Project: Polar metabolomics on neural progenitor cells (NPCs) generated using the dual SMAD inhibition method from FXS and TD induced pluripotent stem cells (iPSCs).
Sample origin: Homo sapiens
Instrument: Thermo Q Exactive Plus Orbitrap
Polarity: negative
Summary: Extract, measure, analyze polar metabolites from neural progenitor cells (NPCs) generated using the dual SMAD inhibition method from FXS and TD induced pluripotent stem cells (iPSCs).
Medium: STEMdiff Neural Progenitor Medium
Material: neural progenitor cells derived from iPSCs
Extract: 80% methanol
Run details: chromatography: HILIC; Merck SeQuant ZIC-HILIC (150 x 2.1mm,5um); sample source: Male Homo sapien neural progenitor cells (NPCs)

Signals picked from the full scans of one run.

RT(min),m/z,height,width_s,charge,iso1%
4.37,114.018,2.1e6,36,-,-
4.39,132.056,1.5e7,124,-,-
4.42,218.103,5.9e7,20,1,9
4.42,437.214,4.3e6,14,1,21
4.44,106.040,6.4e7,17,1,5
4.44,91.029,9.9e6,85,-,-
4.44,120.055,5.9e6,20,-,-
4.44,92.024,5.0e6,23,-,-
4.44,159.067,4.1e6,82,-,-
4.44,186.078,3.9e6,82,-,-
4.44,99.019,2.4e6,20,-,-
4.44,111.055,2.1e6,13,-,-
4.44,216.089,1.6e6,54,-,-
4.44,210.078,1.4e6,57,-,-
4.44,184.062,1.4e6,24,-,-
4.51,82.028,5.9e6,78,-,-
4.51,81.044,3.9e6,25,-,-
4.51,86.023,2.8e6,45,-,-
4.53,123.055,4.1e6,23,-,-
4.53,124.050,2.8e6,7,1,7
4.56,107.035,2.5e7,18,1,5
4.56,83.024,1.2e7,10,-,-
4.56,131.035,6.6e6,10,-,-
4.56,130.040,5.4e6,58,1,6
4.56,105.045,5.3e6,20,-,-
4.56,118.040,5.1e6,55,1,7
4.56,133.051,4.3e6,58,-,-
4.56,90.008,2.4e6,7,-,-
4.56,187.062,2.0e6,58,-,-
4.56,146.035,1.9e6,50,-,-
4.56,173.046,1.8e6,58,-,-
4.56,119.024,1.5e6,24,-,-
4.56,213.089,1.5e6,28,1,10
4.56,133.040,1.4e6,58,-,-
4.56,158.046,1.4e6,9,-,-
4.60,88.039,1.4e6,33,-,-
4.65,130.050,2.2e6,18,1,6
4.72,107.035,2.0e7,11,-,-
4.72,190.072,1.5e6,34,1,11
4.82,164.071,8.2e6,16,1,9
4.84,106.040,4.9e7,4,-,-
4.86,91.029,9.5e6,19,-,-
4.86,148.051,4.7e6,7,-,-
4.91,89.023,4.8e6,7,-,-
4.98,106.040,6.0e7,6,1,6
4.98,107.035,2.7e7,16,-,-
4.98,131.035,7.0e6,23,1,7
4.98,157.051,5.1e6,55,-,-
4.98,171.067,5.1e6,58,-,-
4.98,121.051,4.7e6,47,1,5
4.98,122.035,4.4e6,50,1,6
4.98,124.050,3.4e6,50,-,-
4.98,175.062,2.9e6,57,-,-
4.98,189.077,2.6e6,58,-,-
4.98,93.008,2.5e6,51,-,-
4.98,108.019,2.4e6,21,-,-
4.98,172.062,2.2e6,24,1,7
4.98,149.046,2.2e6,58,-,-
4.98,95.024,2.2e6,81,-,-
4.98,144.056,2.2e6,58,-,-
4.98,177.077,2.1e6,58,1,9
4.98,160.051,1.9e6,30,-,-
4.98,161.046,1.6e6,21,-,-
4.98,116.024,1.6e6,7,-,-
5.01,83.024,1.6e7,45,-,-
5.01,145.051,1.3e7,58,-,-
5.01,134.035,5.9e6,60,-,-
5.01,148.050,5.8e6,14,1,8
5.01,92.024,5.1e6,43,1,5
5.01,105.044,5.0e6,20,-,-
5.01,136.050,4.7e6,37,-,-
5.01,123.055,3.9e6,14,-,-
5.01,81.044,3.7e6,20,1,5
5.01,82.040,3.5e6,183,-,-
5.01,110.035,2.9e6,71,-,-
5.01,138.066,2.6e6,209,-,-
5.01,198.078,2.4e6,82,-,-
5.01,99.019,2.3e6,57,-,-
5.01,114.018,2.1e6,58,-,-
5.01,125.034,2.1e6,17,-,-
5.01,134.071,1.7e6,218,-,-
5.01,94.003,1.6e6,13,-,-
5.01,111.019,1.6e6,82,-,-
5.01,74.023,1.4e6,75,-,-
5.03,93.033,2.3e6,24,-,-
5.05,160.060,4.4e6,17,1,7
5.08,81.044,2.8e6,6,-,-
5.15,187.041,1.5e7,13,1,8
5.15,186.045,3.9e6,11,1,10
5.17,89.023,2.1e8,11,1,0
5.17,90.026,7.3e6,11,-,-
5.17,123.044,2.3e6,275,-,-
5.17,146.045,2.3e6,9,-,-
5.20,132.055,1.1e7,13,-,-
5.20,123.055,2.9e6,6,-,-
5.25,82.040,3.0e6,33,-,-
5.25,107.043,2.9e6,10,-,-
5.25,86.023,2.6e6,34,-,-
5.25,121.039,1.7e6,35,1,7
5.27,121.051,3.5e6,21,-,-
5.27,122.035,3.5e6,28,1,6
5.27,108.019,2.3e6,24,-,-
5.27,121.028,1.7e6,18,-,-
5.29,130.086,8.6e6,14,-,-
5.32,74.023,1.4e6,23,-,-
5.39,132.055,1.2e7,13,-,-
5.41,196.072,1.3e7,13,1,10
5.41,217.082,4.5e6,13,1,8
5.41,128.034,3.4e6,6,-,-
5.43,89.023,3.7e7,18,-,-
5.46,120.055,4.4e6,20,-,-
5.48,121.051,3.6e6,7,-,-
5.48,124.050,2.6e6,11,-,-
5.51,235.076,1.8e6,18,-,-
5.51,434.171,7.8e6,14,-,-
5.51,455.182,5.4e6,14,1,17
5.55,237.081,2.4e6,13,-,-
5.55,435.175,1.4e6,13,-,-
5.56,237.104,2.4e6,13,1,7
5.58,128.034,3.2e7,17,1,5
5.58,107.035,5.7e6,6,-,-
5.58,238.089,2.2e6,16,-,-
5.58,79.955,2.0e6,14,-,-
5.60,237.091,3.8e8,15,1,8
5.60,475.190,3.2e7,14,1,19
5.60,121.051,2.7e6,4,-,-
5.65,93.033,2.3e6,8,1,8
5.65,259.073,1.5e6,44,-,-
5.67,81.044,3.4e6,7,-,-
5.67,122.974,2.2e6,20,-,-
5.72,120.055,3.7e6,8,-,-
5.74,123.055,3.1e6,18,-,-
5.74,427.103,1.4e6,23,1,16
5.76,497.172,4.7e6,30,1,20
5.76,429.118,2.9e6,10,1,14
5.79,146.045,4.6e6,4,-,-
5.81,144.029,2.4e6,14,1,8
5.83,89.023,1.4e7,26,-,-
5.83,93.033,2.3e6,110,-,-
5.83,138.066,1.5e6,18,-,-
5.88,74.023,1.5e6,23,-,-
5.93,146.045,2.6e7,16,1,6
5.93,116.034,2.5e6,17,-,-
5.93,98.023,1.8e6,24,-,-
5.93,338.073,1.6e6,14,1,12
5.98,106.040,3.4e7,6,-,-
6.00,91.029,5.4e6,7,-,-
6.00,123.044,2.4e6,44,-,-
6.00,189.040,1.7e6,16,1,8
6.05,74.023,1.4e6,91,-,-
6.07,81.044,3.3e6,27,-,-
6.09,106.040,5.3e7,9,1,6
6.09,107.035,2.4e7,10,-,-
6.09,132.055,1.3e7,40,-,-
6.09,134.035,5.4e6,54,-,-
6.09,122.035,4.9e6,20,1,6
6.09,136.050,4.7e6,17,-,-
6.09,120.055,4.7e6,64,-,-
6.09,105.044,4.5e6,100,-,-
6.09,130.040,4.4e6,53,1,7
6.09,121.051,4.3e6,30,1,6
6.09,123.055,3.1e6,17,-,-
6.09,90.008,2.6e6,10,-,-
6.09,121.039,2.3e6,93,-,-
6.09,202.073,1.9e6,17,-,-
6.09,216.088,1.4e6,44,-,-
6.09,158.046,1.3e6,14,-,-
6.24,91.029,5.0e6,6,-,-
6.26,121.028,1.7e6,58,-,-
6.29,89.023,1.1e7,30,-,-
6.31,106.040,3.7e7,9,-,-
6.36,129.018,4.6e6,20,1,6
6.38,191.019,4.6e6,19,1,7
6.43,106.040,4.9e7,7,-,-
6.43,91.029,7.3e6,10,-,-
6.43,116.070,5.5e6,16,1,6
6.43,123.055,3.1e6,16,-,-
6.62,106.040,5.2e7,11,-,-
6.62,107.035,2.4e7,36,-,-
6.62,132.055,1.2e7,11,-,-
6.62,148.050,5.8e6,54,-,-
6.62,122.035,5.7e6,23,-,-
6.62,92.024,5.3e6,54,-,-
6.62,136.050,4.8e6,38,1,8
6.62,163.061,4.8e6,54,-,-
6.62,121.051,4.4e6,29,1,5
6.62,133.051,4.0e6,43,-,-
6.62,81.044,3.9e6,36,-,-
6.62,123.055,3.6e6,57,-,-
6.62,124.050,3.2e6,74,-,-
6.62,107.024,3.1e6,54,-,-
6.62,93.008,2.6e6,17,-,-
6.62,108.019,2.5e6,37,-,-
6.62,95.024,2.4e6,37,-,-
6.62,99.019,2.0e6,107,-,-
6.62,138.066,2.0e6,91,-,-
6.62,94.003,1.7e6,6,-,-
6.62,164.045,1.7e6,27,-,-
6.66,114.055,1.2e7,14,1,6
6.71,94.979,7.6e6,195,-,-
